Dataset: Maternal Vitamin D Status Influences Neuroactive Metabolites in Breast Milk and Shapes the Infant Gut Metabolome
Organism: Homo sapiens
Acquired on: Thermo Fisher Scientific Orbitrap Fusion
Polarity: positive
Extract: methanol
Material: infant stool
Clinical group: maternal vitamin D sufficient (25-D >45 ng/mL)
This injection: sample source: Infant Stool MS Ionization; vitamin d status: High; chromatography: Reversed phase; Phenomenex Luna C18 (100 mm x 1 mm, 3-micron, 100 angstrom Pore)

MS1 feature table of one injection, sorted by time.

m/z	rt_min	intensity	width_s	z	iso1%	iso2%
112.018	32.51	1.1e5	5	-	-	-
146.980	32.51	1.0e5	11	-	-	-
338.342	32.51	7.8e4	9	-	-	-
188.958	32.51	7.2e4	112	-	-	-
147.931	32.51	6.2e4	48	-	-	-
643.587	32.51	6.0e4	7	1	53	14
121.966	32.51	3.4e4	45	-	-	-
547.439	32.51	3.4e4	2	1	37	-
141.983	32.56	6.3e4	5	-	-	-
162.076	32.59	5.6e4	7	-	-	-
144.982	32.68	1.4e5	3	-	-	-
112.018	32.70	1.0e5	6	-	-	-
146.980	32.71	1.2e5	4	-	-	-
100.510	32.71	3.3e4	2	-	-	-
392.288	32.71	2.5e4	2	-	-	-
125.090	32.71	2.3e4	41	-	-	-
242.158	32.71	2.2e4	2	-	-	-
146.980	32.77	8.0e4	3	-	-	-
156.991	32.80	5.1e4	22	-	-	-
533.454	32.80	1.3e5	6	-	-	-
511.472	32.80	9.1e4	8	-	-	-
391.284	32.80	8.3e4	11	-	-	-
141.983	32.80	8.3e4	4	-	-	-
603.493	32.80	6.3e4	4	-	-	-
639.555	32.80	2.3e4	7	-	-	-
209.013	32.80	2.2e4	12	-	-	-
112.018	32.82	9.4e4	4	-	-	-
100.510	32.82	3.7e4	7	-	-	-
217.105	32.83	5.0e4	11	-	-	-
388.342	32.83	3.1e4	10	-	-	-
115.964	32.83	2.8e4	21	-	-	-
162.076	32.83	7.6e4	23	-	-	-
190.957	32.83	6.5e4	65	-	-	-
261.131	32.83	6.3e4	6	1	13	-
247.167	32.83	6.1e4	12	1	16	-
305.157	32.83	5.3e4	7	-	-	-
184.986	32.83	3.6e4	20	-	-	-
373.322	32.83	3.3e4	11	-	-	-
379.239	32.83	2.9e4	7	2	57	-
207.124	32.83	2.6e4	11	1	15	-
409.271	32.83	2.5e4	8	-	-	-
114.091	32.83	2.2e4	49	-	-	-
349.183	32.84	3.9e4	7	-	-	-
111.522	32.86	2.5e4	21	-	-	-
112.018	32.87	8.8e4	8	-	-	-
146.980	32.96	8.9e4	5	-	-	-
149.931	32.96	6.3e4	70	-	-	-
147.931	32.96	6.2e4	35	-	-	-
533.454	32.97	1.4e5	3	1	41	-
511.472	32.97	1.1e5	3	1	36	7
643.587	32.97	8.3e4	3	1	54	-
207.018	32.97	6.5e4	13	-	-	-
165.991	32.97	5.9e4	5	-	-	-
547.439	32.97	3.8e4	3	-	-	-
409.271	32.97	3.7e4	3	1	28	-
528.499	32.97	3.3e4	3	-	-	-
184.002	32.97	3.0e4	13	-	-	-
416.373	32.97	3.0e4	3	-	-	-
112.018	33.02	1.0e5	4	-	-	-
379.239	33.02	3.8e4	2	-	-	-
111.020	33.04	1.1e5	4	-	-	-
146.980	33.05	6.9e4	2	-	-	-
139.988	33.06	1.6e5	3	1	6	-
112.018	33.09	8.6e4	2	-	-	-
146.980	33.09	8.2e4	9	-	-	-
111.020	33.11	1.4e5	4	-	-	-
144.982	33.12	1.4e5	2	-	-	-
603.482	33.12	6.4e4	3	-	-	-
124.087	33.16	1.5e5	4	-	-	-
379.239	33.21	3.4e4	4	-	-	-
139.988	33.25	1.2e5	5	-	-	-
146.980	33.26	6.7e4	12	-	-	-
643.587	33.26	6.0e4	5	-	-	-
217.105	33.26	4.2e4	10	-	-	-
387.362	33.26	2.9e4	2	-	-	-
112.018	33.27	1.2e5	3	-	-	-
100.510	33.27	5.3e4	3	-	-	-
111.522	33.27	2.5e4	3	-	-	-
144.982	33.36	1.2e5	2	-	-	-
188.958	33.37	4.2e4	13	-	-	-
547.439	33.37	2.9e4	6	-	-	-
124.087	33.41	7.8e4	3	-	-	-
112.018	33.44	6.5e4	3	-	-	-
100.510	33.44	2.9e4	7	-	-	-
533.454	33.46	1.3e5	5	-	-	-
144.982	33.46	1.0e5	6	-	-	-
111.020	33.46	9.4e4	3	-	-	-
603.483	33.46	5.7e4	4	-	-	-
207.018	33.47	4.2e4	5	-	-	-
165.991	33.47	3.9e4	6	-	-	-
156.991	33.47	3.4e4	5	-	-	-
644.590	33.47	3.2e4	2	1	24	-
388.342	33.47	2.5e4	13	-	-	-
136.022	33.52	1.5e5	6	-	-	-
144.982	33.57	8.4e4	3	-	-	-
100.510	33.57	3.1e4	4	-	-	-
184.986	33.57	3.1e4	2	-	-	-
139.988	33.58	1.1e5	6	-	-	-
339.345	33.60	1.4e5	4	-	-	-
124.087	33.60	1.2e5	5	-	-	-
149.931	33.60	3.2e4	8	-	-	-
511.472	33.61	9.2e4	7	1	37	6
534.458	33.61	4.9e4	5	-	-	-
136.022	33.61	1.1e5	4	-	-	-
528.499	33.61	3.0e4	4	-	-	-
100.510	33.64	3.8e4	2	-	-	-
149.931	33.64	2.6e4	9	-	-	-
184.986	33.69	2.6e4	5	-	-	-
139.988	33.72	9.6e4	8	-	-	-
547.439	33.72	4.4e4	3	1	27	-
111.021	33.72	5.5e4	3	-	-	-
111.020	33.75	1.4e5	3	-	-	-
203.081	33.77	8.2e4	401	-	-	-
111.020	33.82	1.2e5	2	-	-	-
100.510	33.82	2.6e4	2	-	-	-
149.931	33.82	2.4e4	5	-	-	-
603.483	33.83	5.3e4	3	1	50	-
259.190	33.83	2.8e4	3	-	-	-
111.020	33.88	7.7e4	3	-	-	-
139.988	33.89	1.3e5	3	-	-	-
141.983	33.89	5.1e4	3	-	-	-
136.022	33.91	1.3e5	3	-	-	-
533.454	33.92	1.5e5	4	1	38	-
511.472	33.92	9.8e4	4	1	42	8
124.087	33.92	8.2e4	6	-	-	-
643.587	33.92	5.2e4	4	1	57	-
391.284	33.92	5.1e4	5	1	23	-
528.499	33.92	4.4e4	3	1	33	-
259.190	33.92	4.4e4	4	1	13	-
207.018	33.92	4.2e4	4	-	-	-
165.991	33.92	3.7e4	3	-	-	-
156.991	33.92	2.7e4	3	-	-	-
184.002	33.92	2.3e4	3	-	-	-
247.167	33.92	3.7e4	6	-	-	-
136.022	33.93	9.2e4	2	-	-	-
112.018	33.94	4.6e4	4	-	-	-
136.022	34.00	7.0e4	2	-	-	-
136.022	34.03	8.5e4	5	-	-	-
259.190	34.03	3.9e4	4	-	-	-
111.020	34.05	1.5e5	4	-	-	-
124.087	34.09	7.8e4	5	-	-	-
100.510	34.09	3.0e4	4	-	-	-
112.018	34.09	6.6e4	4	-	-	-
184.986	34.09	3.0e4	3	-	-	-
547.439	34.11	3.4e4	7	-	-	-
533.454	34.16	1.4e5	4	1	41	-
136.022	34.16	9.1e4	2	-	-	-
511.472	34.16	8.6e4	4	1	36	-
391.284	34.16	4.7e4	4	-	-	-
259.190	34.16	3.7e4	3	1	21	-
604.486	34.16	2.8e4	4	1	17	-
568.427	34.16	2.2e4	3	1	46	-
139.988	34.17	9.5e4	4	-	-	-
136.022	34.18	1.0e5	5	-	-	-
144.982	34.18	7.1e4	6	-	-	-
112.018	34.21	6.2e4	4	-	-	-
100.510	34.21	3.5e4	4	-	-	-
147.931	34.24	4.3e4	11	-	-	-
149.931	34.25	3.9e4	14	-	-	-
379.239	34.25	2.5e4	9	2	50	-
139.988	34.26	1.3e5	13	-	-	-
100.510	34.36	3.4e4	4	-	-	-
184.986	34.36	2.6e4	4	-	-	-
136.022	34.37	9.6e4	5	-	-	-
124.087	34.37	8.1e4	11	1	9	-
149.931	34.37	4.0e4	8	-	-	-
139.988	34.38	1.3e5	3	-	-	-
643.587	34.38	3.7e4	11	1	53	12
136.022	34.42	7.2e4	2	-	-	-
144.982	34.43	7.6e4	14	-	-	-
112.018	34.43	6.4e4	2	-	-	-
124.087	34.49	8.1e4	6	-	-	-
100.510	34.52	4.3e4	6	-	-	-
136.022	34.55	1.2e5	2	-	-	-
124.087	34.55	1.1e5	3	-	-	-
144.982	34.55	8.0e4	3	-	-	-
149.931	34.55	3.8e4	9	-	-	-
111.522	34.55	2.5e4	2	-	-	-
136.022	34.60	1.0e5	5	-	-	-
112.018	34.60	9.1e4	5	-	-	-
144.982	34.60	8.3e4	6	-	-	-
124.087	34.61	9.2e4	2	-	-	-
156.991	34.62	3.3e4	17	-	-	-
136.022	34.68	8.0e4	3	-	-	-
528.499	34.70	5.4e4	9	-	-	-
338.342	34.70	1.1e5	4	-	-	-
136.022	34.71	1.3e5	3	-	-	-
124.087	34.71	1.1e5	6	-	-	-
147.931	34.71	4.4e4	10	-	-	-
305.157	34.71	3.3e4	13	-	-	-
349.183	34.71	2.4e4	4	1	18	-
141.983	34.72	8.9e4	2	-	-	-
112.018	34.76	1.4e5	2	-	-	-
144.982	34.76	1.0e5	5	-	-	-
643.587	34.76	4.3e4	6	-	-	-
136.022	34.76	1.2e5	3	1	11	6
165.991	34.76	6.4e4	9	-	-	-
112.018	34.82	8.4e4	2	-	-	-
603.482	34.83	5.0e4	7	1	58	-
115.964	34.83	4.8e4	6	-	-	-
